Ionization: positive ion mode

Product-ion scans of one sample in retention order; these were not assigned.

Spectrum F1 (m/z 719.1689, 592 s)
-----
157.1217 0.33
175.1341 0.26
206.1396 0.29
233.1726 0.47
438.2845 0.28
447.2891 0.34
460.2874 0.26
551.3411 0.28
701.4749 0.28
716.4969 1.00
716.8312 0.28
717.4866 0.38
717.5513 0.25
719.1699 0.36
-----

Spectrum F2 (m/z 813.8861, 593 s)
-----
81.0327 0.04
101.0953 0.04
179.0670 0.04
345.2258 0.06
501.3044 0.04
528.2612 0.04
663.4130 0.04
721.1343 0.04
751.5156 0.05
810.5527 0.06
811.5568 0.05
811.6240 0.06
812.2270 0.11
813.8867 1.00
-----

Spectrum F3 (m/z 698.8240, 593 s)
-----
101.0961 0.35
117.0890 0.73
234.1786 0.24
447.2935 0.25
495.3236 0.54
505.3381 0.29
525.3444 0.38
696.1366 0.78
696.4637 1.00
696.7092 0.30
696.8002 0.84
696.9645 0.27
697.1370 0.40
697.2180 0.36
-----

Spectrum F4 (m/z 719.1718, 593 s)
-----
117.0888 0.52
179.1090 0.34
195.1477 0.34
262.8377 0.38
305.8678 0.42
409.2609 0.58
447.2932 0.56
674.9402 0.36
716.1440 1.00
716.2523 0.48
716.4859 0.98
716.8226 0.36
716.9268 0.33
719.1679 0.46
-----

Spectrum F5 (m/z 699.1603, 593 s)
-----
117.0929 0.16
157.1243 0.11
233.1740 0.13
247.8331 0.12
437.2804 0.12
438.2807 0.13
447.2914 0.25
525.8611 0.17
696.1274 0.48
696.4637 1.00
696.7991 0.34
696.9633 0.17
697.1434 0.18
697.4841 0.28
-----

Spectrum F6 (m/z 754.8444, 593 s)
-----
175.1338 0.10
233.1680 0.08
503.3494 0.08
525.3610 0.09
526.3414 0.08
696.4570 0.09
736.1536 0.09
750.5125 0.17
750.8495 1.00
751.1780 0.96
751.5071 0.61
751.8425 0.23
752.5424 0.09
754.8477 0.70
-----

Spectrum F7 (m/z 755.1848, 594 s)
-----
175.1307 0.13
563.3646 0.08
701.8105 0.15
735.5032 0.09
736.5099 0.08
750.8281 0.12
751.1818 0.30
751.5168 0.34
751.8476 0.17
752.5160 0.13
753.1576 0.08
753.2053 0.09
753.5321 0.15
755.1788 1.00
-----

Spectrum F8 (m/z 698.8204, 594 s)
-----
117.0917 0.41
215.1465 0.30
233.1724 0.45
267.1772 0.52
409.2647 0.31
429.2836 0.35
438.2855 0.31
525.8447 0.33
696.1318 1.00
696.4678 0.95
696.6992 0.41
696.8007 0.84
696.9618 0.43
697.1412 0.32
-----

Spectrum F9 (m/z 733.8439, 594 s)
-----
108.0848 0.24
117.0943 0.40
215.1436 0.28
389.2449 0.36
447.2939 0.53
496.3346 0.23
563.3779 0.26
656.9495 0.32
728.8328 0.32
730.1497 0.85
730.4901 1.00
730.8318 0.74
731.1519 0.45
733.8475 0.44
-----

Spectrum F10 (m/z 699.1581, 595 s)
-----
115.0730 0.28
117.0923 0.68
247.8276 0.35
305.8739 0.29
409.2672 0.53
438.2856 0.28
496.3279 0.34
505.3337 0.32
525.3528 0.28
696.1341 1.00
696.4683 0.97
696.8036 0.76
697.1353 0.42
697.4890 0.32
-----

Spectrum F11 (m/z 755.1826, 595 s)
-----
175.1324 0.07
244.1682 0.05
271.0644 0.04
619.4080 0.05
622.4106 0.04
701.8017 0.06
735.5086 0.07
736.1727 0.05
751.1790 0.13
751.5007 0.16
751.8348 0.10
753.5133 0.08
753.5691 0.07
755.1830 1.00
-----

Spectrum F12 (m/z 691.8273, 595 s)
-----
117.0895 0.32
137.1086 0.17
175.1319 0.29
281.8491 0.15
380.7581 0.13
621.4134 0.16
687.4645 0.17
687.8123 0.29
688.1425 1.00
688.4772 0.49
688.9630 0.20
689.1006 0.13
689.2078 0.28
689.5004 0.24
-----

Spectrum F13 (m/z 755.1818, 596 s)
-----
99.0804 0.05
117.0887 0.07
175.1308 0.06
233.1749 0.05
235.1641 0.06
505.3338 0.06
735.4933 0.07
735.8342 0.13
751.1820 0.11
751.5126 0.13
751.8478 0.10
752.5005 0.10
753.5319 0.13
755.1834 1.00
-----

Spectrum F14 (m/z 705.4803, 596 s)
-----
115.0750 0.09
117.0913 0.11
175.1337 0.07
186.1221 0.07
273.1917 0.10
305.8679 0.07
467.3075 0.08
505.3380 0.07
525.8541 0.07
679.4625 0.09
701.8154 0.31
702.1477 0.41
702.4966 0.10
705.4764 1.00
-----

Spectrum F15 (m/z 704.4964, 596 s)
-----
108.0888 0.21
115.0726 0.20
117.0902 0.22
175.1354 0.19
291.2244 0.14
389.2485 0.19
621.4137 0.17
687.1381 0.26
701.4819 1.00
701.8076 0.88
702.1512 0.75
702.4867 0.25
702.8194 0.17
704.5045 0.42
-----

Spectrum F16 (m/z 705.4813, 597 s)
-----
101.0933 0.12
108.0864 0.12
117.0885 0.10
157.1203 0.12
166.1281 0.09
215.1483 0.18
331.2249 0.10
621.4124 0.10
701.8117 0.33
702.1416 0.26
702.4843 0.17
703.4693 0.12
703.8361 0.09
705.4784 1.00
-----

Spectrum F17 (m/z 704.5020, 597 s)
-----
108.0872 0.27
117.0910 0.27
137.1052 0.22
166.1283 0.33
175.1341 0.45
273.1877 0.21
438.2802 0.21
505.3347 0.31
563.3799 0.23
701.4714 0.95
701.8087 1.00
702.1473 0.46
702.4788 0.96
704.4996 0.35
-----

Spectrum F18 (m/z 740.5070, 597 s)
-----
117.0906 0.23
438.2977 0.19
503.3200 0.18
686.8054 0.23
687.1399 0.50
687.4689 0.23
720.8195 0.31
721.1650 0.26
736.5056 1.00
736.8296 0.52
737.1796 0.32
737.5067 0.31
738.5504 0.16
740.5043 0.86
-----

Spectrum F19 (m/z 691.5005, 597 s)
-----
115.0716 0.12
117.0877 0.14
166.1304 0.13
233.1759 0.15
244.1635 0.13
679.4620 0.16
687.1309 0.13
687.4742 0.29
687.8066 1.00
688.1428 0.64
688.4866 0.16
688.9828 0.22
689.2067 0.17
689.4534 0.33
-----

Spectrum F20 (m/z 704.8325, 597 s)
-----
87.0438 0.25
101.0958 0.36
117.0904 0.47
157.1251 0.22
166.1296 0.26
186.1232 0.41
273.1962 0.24
389.2500 0.23
505.3351 0.32
701.4775 1.00
701.8095 0.77
702.1403 0.50
702.4833 0.50
704.8319 0.46
-----

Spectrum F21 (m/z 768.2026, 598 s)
-----
99.0806 0.23
117.0947 0.19
273.1824 0.23
466.3098 0.23
562.3654 0.20
721.4835 0.21
764.1794 0.25
764.5152 0.60
764.8371 0.80
765.1765 0.94
765.5187 1.00
765.8491 0.31
766.1969 0.32
768.1974 0.29
-----

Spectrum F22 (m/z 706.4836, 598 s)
-----
99.0803 0.01
117.0906 0.02
175.1340 0.01
195.1505 0.02
267.1802 0.02
273.1941 0.02
447.2905 0.02
505.3396 0.01
525.3531 0.02
563.3724 0.01
621.4175 0.02
704.4938 0.03
704.8327 0.02
706.4838 1.00
-----

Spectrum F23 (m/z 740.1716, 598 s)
-----
108.0870 0.12
117.0929 0.16
686.7874 0.15
687.1374 0.17
687.4620 0.10
720.8264 0.11
721.1617 0.11
721.4886 0.14
736.1671 0.56
736.5063 1.00
736.8354 0.63
737.4762 0.15
738.5234 0.26
740.1703 0.70
-----

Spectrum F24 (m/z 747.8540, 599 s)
-----
115.0748 0.34
157.1228 0.59
159.1305 0.29
286.2021 0.31
495.6766 0.32
547.3582 0.29
570.3821 0.38
713.9780 0.29
721.1714 0.36
744.8447 0.42
745.1568 1.00
745.5021 0.81
745.5511 0.34
745.8299 0.34
-----

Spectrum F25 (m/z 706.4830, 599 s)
-----
87.0440 0.01
99.0794 0.01
108.0844 0.01
117.0908 0.01
215.1430 0.01
247.8334 0.02
305.8732 0.02
331.2259 0.01
505.3351 0.01
563.3703 0.01
621.4186 0.01
704.4985 0.03
704.8323 0.01
706.4825 1.00
-----

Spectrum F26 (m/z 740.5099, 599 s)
-----
108.0880 0.10
186.1209 0.11
244.1663 0.12
686.8082 0.12
706.4788 0.09
720.8333 0.17
721.1619 0.17
721.4963 0.13
736.4999 0.10
736.8359 0.27
737.1433 0.16
737.5192 0.10
738.5562 0.28
740.5048 1.00
-----

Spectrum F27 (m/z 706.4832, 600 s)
-----
108.0859 0.02
117.0917 0.02
175.1340 0.02
215.1471 0.02
247.8309 0.02
305.8707 0.01
325.2226 0.01
409.2642 0.02
447.2946 0.02
467.3068 0.02
699.4766 0.01
704.4921 0.03
704.8343 0.02
706.4842 1.00
-----

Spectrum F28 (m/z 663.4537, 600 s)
-----
166.1136 0.09
383.1385 0.16
439.2012 0.20
440.2183 0.09
477.2746 0.09
482.3337 0.10
495.2661 0.25
496.2686 0.12
551.3310 0.24
585.0581 0.11
607.3959 0.16
613.9041 0.08
660.4708 0.09
663.4503 1.00
-----

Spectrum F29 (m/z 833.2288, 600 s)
-----
173.0774 0.14
529.6749 0.06
606.4470 0.06
647.4426 0.06
706.7934 0.06
713.4612 0.06
784.1995 0.08
818.5577 0.06
828.8903 0.08
829.2204 0.09
830.0806 0.06
830.5596 0.07
831.2359 0.17
833.2325 1.00
-----

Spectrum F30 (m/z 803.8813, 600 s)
-----
175.1291 0.10
754.8470 0.14
784.8550 0.16
799.5562 0.19
799.8777 0.78
800.0620 0.17
800.2342 0.18
800.5558 0.20
801.2210 0.10
801.4934 0.13
801.6436 0.15
801.8651 0.19
802.2192 0.12
803.8780 1.00
-----

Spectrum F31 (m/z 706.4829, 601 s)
-----
81.0313 0.01
117.0915 0.02
233.1752 0.01
244.1634 0.01
344.9009 0.01
389.2490 0.01
466.3086 0.01
505.3363 0.01
554.8749 0.01
663.4557 0.01
703.4873 0.01
704.5021 0.05
704.8279 0.02
706.4830 1.00
-----

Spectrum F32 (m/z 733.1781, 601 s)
-----
175.1290 0.38
233.1821 0.36
273.1898 0.29
302.2032 0.39
561.3624 0.28
706.4855 0.30
707.1599 0.30
729.9741 0.45
730.0598 0.34
730.1575 0.40
730.4909 1.00
730.8210 0.37
731.1572 0.39
731.5149 0.28
-----

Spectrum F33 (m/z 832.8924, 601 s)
-----
173.0775 1.00
174.0861 0.08
243.1296 0.09
706.4874 0.10
706.8177 0.08
784.5380 0.09
823.1071 0.07
828.5624 0.23
828.8984 0.12
829.0981 0.07
829.2198 0.21
829.5737 0.08
831.2428 0.13
832.8937 0.54
-----

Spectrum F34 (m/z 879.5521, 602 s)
-----
217.1047 1.00
218.1099 0.08
828.5507 0.03
876.9208 0.11
877.1116 0.04
877.2522 0.13
877.5934 0.11
-----

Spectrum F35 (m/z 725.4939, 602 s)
-----
383.1401 0.04
495.2637 0.06
551.3297 0.04
608.3980 0.05
663.4554 0.11
664.4560 0.08
685.4365 1.00
686.4409 0.32
687.4467 0.06
721.4932 0.21
721.8270 0.26
722.1602 0.11
722.4937 0.06
725.5002 0.06
-----

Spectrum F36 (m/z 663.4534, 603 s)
-----
251.0456 0.21
327.0780 0.38
383.1412 0.50
384.1451 0.10
439.2056 0.72
440.2053 0.26
495.2694 0.93
496.2745 0.41
497.2747 0.09
551.3310 0.83
552.3409 0.22
607.3942 0.40
609.3984 0.10
663.4494 1.00
-----

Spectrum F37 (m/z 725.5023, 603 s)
-----
439.2088 0.05
495.2637 0.05
551.3287 0.06
607.3984 0.04
663.4565 0.10
685.4361 1.00
686.4391 0.43
687.4429 0.11
706.1489 0.05
721.4915 0.08
721.8295 0.20
722.1609 0.08
722.4986 0.06
725.4946 0.13
-----

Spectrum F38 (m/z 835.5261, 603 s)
-----
99.0799 0.04
173.0785 1.00
174.0846 0.08
541.3389 0.06
720.8398 0.05
784.5675 0.05
784.8619 0.09
831.5566 0.05
831.8894 0.05
832.5739 0.07
832.8943 0.57
833.2346 0.67
833.5657 0.69
833.9040 0.45
-----

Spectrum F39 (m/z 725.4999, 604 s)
-----
495.2666 0.06
551.3365 0.04
663.4528 0.11
664.4563 0.05
685.4363 1.00
686.4410 0.43
687.4402 0.09
706.4882 0.06
706.8238 0.03
721.4910 0.08
721.8279 0.13
722.1573 0.08
722.4898 0.05
725.4937 0.13
-----

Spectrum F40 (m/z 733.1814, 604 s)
-----
99.0738 0.33
117.0923 0.73
267.1763 0.29
306.2094 0.53
438.2865 0.48
447.3078 0.42
496.8230 0.32
691.9030 0.35
706.4792 0.41
706.8136 0.70
730.1586 0.84
730.4853 1.00
730.8301 0.80
731.1594 0.63
-----

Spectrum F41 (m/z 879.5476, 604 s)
-----
217.1048 1.00
218.1125 0.10
876.9267 0.05
877.2616 0.04
877.6006 0.10
877.9308 0.04
-----

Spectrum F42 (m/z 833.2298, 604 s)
-----
173.0780 1.00
174.0804 0.10
545.3608 0.05
601.4097 0.04
685.4318 0.10
706.1176 0.05
729.0068 0.05
774.5278 0.05
829.0942 0.09
829.8734 0.05
831.0768 0.05
831.5698 0.10
831.6600 0.04
833.2330 0.88
-----

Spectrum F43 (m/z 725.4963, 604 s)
-----
495.2709 0.05
496.2692 0.04
607.3939 0.06
663.4553 0.11
664.4559 0.05
685.4356 1.00
686.4438 0.38
687.4448 0.09
706.8179 0.06
721.4896 0.08
721.8269 0.18
722.1672 0.08
722.4979 0.05
725.4939 0.20
-----

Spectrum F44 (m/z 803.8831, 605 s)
-----
706.1541 0.10
706.4768 0.07
721.1655 0.07
754.8383 0.07
784.1914 0.12
799.8558 0.07
799.9160 0.08
800.0398 0.11
800.2131 0.07
800.5110 0.07
800.5591 0.08
801.6340 0.15
802.2731 0.07
803.8850 1.00
-----

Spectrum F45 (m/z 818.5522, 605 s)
-----
234.1596 0.06
289.1770 0.06
352.2076 0.06
569.8477 0.08
685.4221 0.07
705.4851 0.06
751.1902 0.06
755.5122 0.10
799.5359 0.07
815.0732 0.06
816.3238 0.06
816.8110 0.07
816.8895 0.09
818.5592 1.00
-----

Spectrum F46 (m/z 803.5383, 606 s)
-----
685.4538 0.06
740.4930 0.07
755.1712 0.10
784.2007 0.06
784.8663 0.08
799.2115 0.13
799.5428 0.10
799.8771 0.11
800.5701 0.13
801.5460 0.12
801.5910 0.08
801.6360 0.13
801.8981 0.07
803.5435 1.00
-----

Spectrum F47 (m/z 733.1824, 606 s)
-----
101.0597 0.23
117.0920 0.42
344.9007 0.38
467.3048 0.28
467.7951 0.24
679.4622 0.24
688.4326 0.27
706.4831 0.28
706.8257 0.32
730.1486 1.00
730.4904 0.59
730.8142 0.67
731.1631 0.48
731.5070 0.49
-----

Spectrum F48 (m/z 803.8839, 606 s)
-----
325.2375 0.04
371.2466 0.04
389.2409 0.05
439.2762 0.04
460.3195 0.04
655.9388 0.04
706.1612 0.04
765.3776 0.05
799.8812 0.06
800.0536 0.04
801.5560 0.06
801.6404 0.08
802.2253 0.17
803.8768 1.00
-----

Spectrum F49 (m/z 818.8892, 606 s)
-----
366.7381 0.07
409.2835 0.06
622.4163 0.10
725.1334 0.08
737.5262 0.08
754.8536 0.06
760.5063 0.07
764.8471 0.08
815.2175 0.12
816.5618 0.18
816.8797 0.16
817.2214 0.07
817.3049 0.11
818.8870 1.00
-----

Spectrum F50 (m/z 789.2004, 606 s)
-----
123.0901 0.08
124.0881 0.28
125.0829 0.06
244.1492 0.05
267.1728 0.06
477.2713 0.06
595.1002 0.06
705.5049 0.06
740.1788 0.12
769.8356 0.07
784.8705 0.19
785.2050 0.32
785.5366 0.15
789.2024 1.00
-----

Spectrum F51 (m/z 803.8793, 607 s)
-----
157.1258 0.04
364.2031 0.04
754.8405 0.06
784.1882 0.04
799.8728 0.06
800.2081 0.06
800.5673 0.06
801.2072 0.06
801.5577 0.04
801.6508 0.07
801.9005 0.05
802.2247 0.08
802.2884 0.05
803.8789 1.00
-----

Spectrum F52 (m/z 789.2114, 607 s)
-----
124.0378 0.04
124.0860 0.12
186.1264 0.08
306.1964 0.05
401.8623 0.05
619.4524 0.04
647.7924 0.05
755.5452 0.05
784.5393 0.05
784.8713 0.10
785.2034 0.21
785.5405 0.28
787.5598 0.11
789.2050 1.00
-----

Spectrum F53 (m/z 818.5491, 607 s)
-----
247.1000 0.05
266.8415 0.05
335.2296 0.09
379.2391 0.05
389.2516 0.05
396.7550 0.05
419.2854 0.06
449.9810 0.05
706.1368 0.08
741.9885 0.05
814.5367 0.07
816.5842 0.05
816.9189 0.09
818.5607 1.00
-----

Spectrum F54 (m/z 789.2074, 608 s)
-----
124.0874 0.11
175.1329 0.14
545.3619 0.06
619.4765 0.09
740.5071 0.08
740.8292 0.07
769.5332 0.10
769.8608 0.10
784.8649 0.10
785.2015 0.14
785.5372 0.20
787.2169 0.06
787.5652 0.14
789.2026 1.00
-----

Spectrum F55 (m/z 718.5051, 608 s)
-----
115.0788 0.20
157.1042 0.22
247.1585 0.28
438.2822 0.32
447.2894 0.33
466.3002 0.33
496.3285 0.35
621.4132 0.23
715.2239 0.24
715.4795 0.89
715.8210 0.91
716.1470 1.00
716.4853 0.23
716.9927 0.27
-----

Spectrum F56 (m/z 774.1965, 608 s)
-----
157.1185 0.09
197.1152 0.09
503.3158 0.09
720.8257 0.12
754.8428 0.10
755.1786 0.22
769.8538 0.33
770.1897 0.94
770.5206 1.00
770.8467 0.35
771.1917 0.15
771.5143 0.23
772.5349 0.09
774.1888 0.79
-----

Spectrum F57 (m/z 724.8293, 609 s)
-----
273.1859 0.10
663.4554 0.12
685.4377 0.86
686.4456 0.29
706.4875 0.13
706.8371 0.10
720.8246 0.39
721.1604 0.71
721.4938 0.76
721.7316 0.13
721.8217 0.28
722.1707 0.23
722.4779 0.11
724.8213 1.00
-----

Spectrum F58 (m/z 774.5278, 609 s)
-----
89.0596 0.10
117.0909 0.09
436.9888 0.09
445.2853 0.10
720.8315 0.09
740.5062 0.13
754.8487 0.24
755.5201 0.23
770.1829 0.12
770.5257 0.56
770.8554 0.37
772.1974 0.09
772.5613 0.14
774.5294 1.00
-----

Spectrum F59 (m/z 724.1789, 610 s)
-----
253.8460 0.12
273.1711 0.12
294.8958 0.13
685.4397 0.54
686.4368 0.42
706.8280 0.12
707.1545 0.15
707.4903 0.11
720.8251 0.52
721.1589 1.00
721.4987 0.44
722.1436 0.13
722.2270 0.11
724.1834 0.15
-----

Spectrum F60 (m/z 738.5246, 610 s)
-----
115.0753 0.37
157.1243 0.41
175.1345 0.31
229.1524 0.30
273.1894 0.31
460.2999 0.28
467.3195 0.27
679.4664 0.41
735.1627 0.26
735.5071 0.61
736.1679 0.68
736.5015 0.37
736.7473 0.39
738.5305 1.00
-----

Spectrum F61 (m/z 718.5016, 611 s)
-----
329.1898 0.27
351.2250 0.28
438.2886 0.43
447.2939 0.37
612.4094 0.26
621.4118 0.31
714.9728 0.29
715.1617 0.28
715.4756 1.00
715.8158 0.74
716.1622 0.59
716.4831 0.34
716.8157 0.26
718.5084 0.25
-----

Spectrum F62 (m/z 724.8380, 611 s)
-----
101.0978 0.24
175.1304 0.19
389.2486 0.21
496.3348 0.19
505.3309 0.19
685.4370 1.00
686.4443 0.44
706.8158 0.24
721.1577 0.92
721.4958 0.83
721.8260 0.50
722.2259 0.24
722.4945 0.21
723.1658 0.30
-----

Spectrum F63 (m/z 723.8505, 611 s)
-----
99.0838 0.24
108.0859 0.18
117.0915 0.23
409.2618 0.22
685.4350 0.89
686.4453 0.33
720.5080 0.24
720.8280 0.78
721.1608 0.67
721.4968 1.00
721.8213 0.30
722.1583 0.21
722.2451 0.21
723.8453 0.20
-----

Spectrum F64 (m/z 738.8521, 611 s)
-----
123.0404 0.25
175.1368 0.40
267.1778 0.28
467.3049 0.26
491.3141 0.26
547.8612 0.30
563.3764 0.24
706.4873 0.28
714.0638 0.25
735.4982 0.41
735.8265 0.35
736.8212 0.44
736.9720 0.33
738.8488 1.00
-----

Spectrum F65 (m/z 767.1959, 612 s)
-----
389.2501 0.45
621.3973 0.41
685.4766 0.38
707.4794 0.43
740.1744 0.45
740.5032 0.78
763.5269 0.41
764.0328 0.51
764.1667 0.35
764.5064 1.00
764.7644 0.53
764.8488 0.82
765.2669 0.42
765.5026 0.52
-----

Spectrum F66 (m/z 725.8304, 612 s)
-----
99.0827 0.02
117.0921 0.01
175.1328 0.01
186.1279 0.01
215.1446 0.02
267.1805 0.01
679.4576 0.02
685.4343 0.04
686.4456 0.02
723.5140 0.01
723.8375 0.03
724.1764 0.04
724.2339 0.01
725.8312 1.00
-----

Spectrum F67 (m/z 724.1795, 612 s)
-----
117.0921 0.22
157.1212 0.19
224.1690 0.19
273.1893 0.20
380.2427 0.20
409.2722 0.19
447.2881 0.36
685.4377 0.92
686.4373 0.22
720.8211 0.33
721.1552 1.00
721.4988 0.47
721.8279 0.24
724.1812 0.25
-----

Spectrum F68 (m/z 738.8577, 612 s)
-----
175.1313 0.34
247.8279 0.41
326.2245 0.42
373.2284 0.39
447.2936 0.35
505.3274 0.35
679.4580 0.61
735.5123 0.94
735.8390 0.89
736.1638 0.34
736.4915 1.00
736.7418 0.65
736.9874 0.44
738.8622 0.70
-----

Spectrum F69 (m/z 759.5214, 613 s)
-----
384.2521 0.13
389.2550 0.15
706.4945 0.20
740.5118 0.26
740.8422 0.18
755.1782 0.13
755.5150 1.00
755.8470 0.98
756.0481 0.20
756.1840 0.72
756.5501 0.17
757.5081 0.12
757.6115 0.19
759.5198 0.98
-----

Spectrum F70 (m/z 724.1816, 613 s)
-----
117.0897 0.47
286.8572 0.29
389.2535 0.33
438.2917 0.31
447.2882 0.39
563.3869 0.38
679.4615 0.29
685.4402 1.00
686.4438 0.42
687.4514 0.41
720.8210 0.46
721.1627 1.00
721.5043 0.52
724.1810 0.67
-----

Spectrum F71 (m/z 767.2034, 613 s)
-----
325.8887 0.47
354.9526 0.43
380.2441 0.49
482.3134 0.48
688.1112 0.46
704.0225 0.48
737.4952 0.51
740.4960 0.93
740.8542 0.98
741.5060 0.46
742.3660 0.49
764.5160 0.91
764.8504 0.87
765.1712 1.00
-----

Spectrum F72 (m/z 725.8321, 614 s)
-----
99.0809 0.02
117.0924 0.01
247.8302 0.01
305.8708 0.01
438.2998 0.02
447.2960 0.01
496.8290 0.01
621.4266 0.01
679.4567 0.02
685.4420 0.02
686.4353 0.02
723.8461 0.03
724.1783 0.02
725.8314 1.00
-----

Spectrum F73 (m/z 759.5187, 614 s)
-----
99.0790 0.12
706.4879 0.17
740.1753 0.16
740.5013 0.18
755.1808 0.14
755.5150 1.00
755.8465 0.80
756.0363 0.23
756.1865 0.51
756.5203 0.36
757.1046 0.12
757.6332 0.13
757.8572 0.16
759.5185 0.90
-----

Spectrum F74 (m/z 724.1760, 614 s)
-----
117.0855 0.25
387.2155 0.26
505.3543 0.22
679.4575 0.27
685.4388 1.00
720.4941 0.33
720.8284 0.58
721.1545 0.53
721.3619 0.35
721.4984 0.58
721.8257 0.44
722.1562 0.29
722.4825 0.44
724.1788 0.95
-----

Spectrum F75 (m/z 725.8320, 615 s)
-----
99.0779 0.01
247.8282 0.02
305.8741 0.01
325.2253 0.02
389.2664 0.01
467.3039 0.02
496.3280 0.02
679.4441 0.01
685.4352 0.04
686.4426 0.02
723.7373 0.02
723.8373 0.03
724.1745 0.04
725.8308 1.00
-----

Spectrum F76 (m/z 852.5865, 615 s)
-----
227.2334 0.08
273.1831 0.08
353.1930 0.08
411.2737 0.09
540.6957 0.10
720.4673 0.08
775.1849 0.09
803.8770 0.10
848.2702 0.09
848.5891 0.17
849.6000 0.14
849.8510 0.09
850.5938 0.22
852.5802 1.00
-----

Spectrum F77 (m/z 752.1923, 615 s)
-----
219.1567 0.39
380.2712 0.30
408.2636 0.30
409.2643 0.35
447.2874 0.29
547.8602 0.28
563.3869 0.33
725.8317 0.94
726.1679 0.30
730.8267 0.29
748.5156 0.29
749.5140 0.92
749.8358 1.00
750.1753 0.81
-----

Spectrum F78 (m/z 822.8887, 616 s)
-----
263.8127 0.12
654.4558 0.15
766.8386 0.13
774.5205 0.15
803.5482 0.12
803.8870 0.31
804.2142 0.15
818.2254 0.25
818.5574 0.43
818.8875 0.89
819.2311 0.93
819.4148 0.18
819.5496 0.39
822.8898 1.00
-----

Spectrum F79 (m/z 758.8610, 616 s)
-----
117.0891 0.06
166.1337 0.06
175.1384 0.06
279.2009 0.06
740.1719 0.08
740.5065 0.09
740.8286 0.09
741.1824 0.12
754.8431 0.30
755.1782 0.67
755.5192 1.00
755.8474 0.36
756.1826 0.14
756.5228 0.12
-----

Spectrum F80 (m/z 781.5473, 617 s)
-----
81.0768 0.18
117.0904 0.20
389.2528 0.19
510.8306 0.19
725.4886 0.52
725.8283 1.00
726.1597 0.53
726.2253 0.25
726.5002 0.30
760.1880 0.21
777.8405 0.18
778.0479 0.19
778.8652 0.22
779.5240 0.19
-----

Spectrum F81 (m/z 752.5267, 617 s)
-----
157.1248 0.37
286.8567 0.43
467.8037 0.36
505.3285 0.35
546.3563 0.50
725.8422 0.47
726.1680 0.39
726.4989 0.40
726.8366 0.41
737.5170 0.43
749.4974 1.00
749.8300 0.77
750.1654 0.43
750.5143 0.98
-----

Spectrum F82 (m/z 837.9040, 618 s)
-----
173.0741 0.10
175.1288 0.06
333.0282 0.06
525.3741 0.06
607.3956 0.06
725.8190 0.06
788.8757 0.08
833.5656 0.09
833.9094 0.07
834.2399 0.15
835.9186 0.15
836.0893 0.06
836.2318 0.12
837.9040 1.00
-----

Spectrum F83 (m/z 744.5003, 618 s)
-----
233.1745 0.03
725.5023 0.05
725.8373 0.12
726.1582 0.06
726.4940 0.03
740.1832 0.05
740.5032 0.49
740.8393 1.00
741.1715 0.52
741.3002 0.03
741.5115 0.21
741.8499 0.11
742.1747 0.04
744.5067 0.20
-----

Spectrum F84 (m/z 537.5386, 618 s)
-----
92.9478 0.06
132.9937 0.07
217.8094 0.09
233.0382 0.06
281.2941 0.29
282.2802 1.00
283.2727 0.32
299.3030 0.36
325.9713 0.08
337.0691 0.07
369.8163 0.07
519.3285 0.07
534.9641 0.08
537.5389 0.59
-----

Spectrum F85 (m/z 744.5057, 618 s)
-----
87.0437 0.03
725.4929 0.09
725.8290 0.09
726.0198 0.04
726.1594 0.08
740.1630 0.09
740.5056 0.57
740.8393 1.00
741.1700 0.47
741.5044 0.19
741.8455 0.05
742.1697 0.05
742.2480 0.04
744.5081 0.16
-----

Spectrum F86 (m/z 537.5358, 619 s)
-----
91.0540 0.08
159.0449 0.08
191.9112 0.11
254.2454 0.06
281.2933 0.14
282.2808 1.00
283.2843 0.33
292.1630 0.07
299.3113 0.29
309.1604 0.06
324.8808 0.06
369.7886 0.06
494.9258 0.07
537.5326 0.83
-----

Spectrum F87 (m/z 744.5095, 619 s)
-----
175.1407 0.04
725.4946 0.07
725.8378 0.08
726.1436 0.05
726.5130 0.07
740.5057 0.90
740.8434 1.00
741.1736 0.65
741.5032 0.42
741.8356 0.05
742.1686 0.06
742.2543 0.06
742.5098 0.07
744.5101 0.16
-----

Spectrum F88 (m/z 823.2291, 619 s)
-----
591.8931 0.08
725.8298 0.13
774.1911 0.18
793.9514 0.07
803.9095 0.08
818.9022 0.12
819.2252 0.27
819.5542 0.16
820.0952 0.09
820.5949 0.11
820.9069 0.11
821.5490 0.15
821.6444 0.08
823.2284 1.00
-----

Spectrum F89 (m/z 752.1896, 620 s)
-----
175.1347 0.40
209.0060 0.21
301.2325 0.25
313.1873 0.26
350.2185 0.28
439.3128 0.25
725.8292 1.00
726.1701 0.58
726.4901 0.37
749.1818 0.31
749.5070 0.87
749.8367 0.41
750.1739 0.43
750.4950 0.37
-----

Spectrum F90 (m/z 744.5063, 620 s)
-----
101.0955 0.06
439.8166 0.06
725.4931 0.23
725.8541 0.08
726.1701 0.10
740.1751 0.17
740.5024 0.48
740.7252 0.09
740.8375 1.00
741.1759 0.90
741.5161 0.27
741.8394 0.19
742.5177 0.11
744.4969 0.30
-----

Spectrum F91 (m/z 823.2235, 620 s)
-----
159.1313 0.10
231.1630 0.09
383.9261 0.09
714.4567 0.09
770.1890 0.17
774.1772 0.10
818.8618 0.14
818.9012 0.17
819.2280 0.21
819.8862 0.09
820.0944 0.16
821.2591 0.14
821.5708 0.13
823.2259 1.00
-----
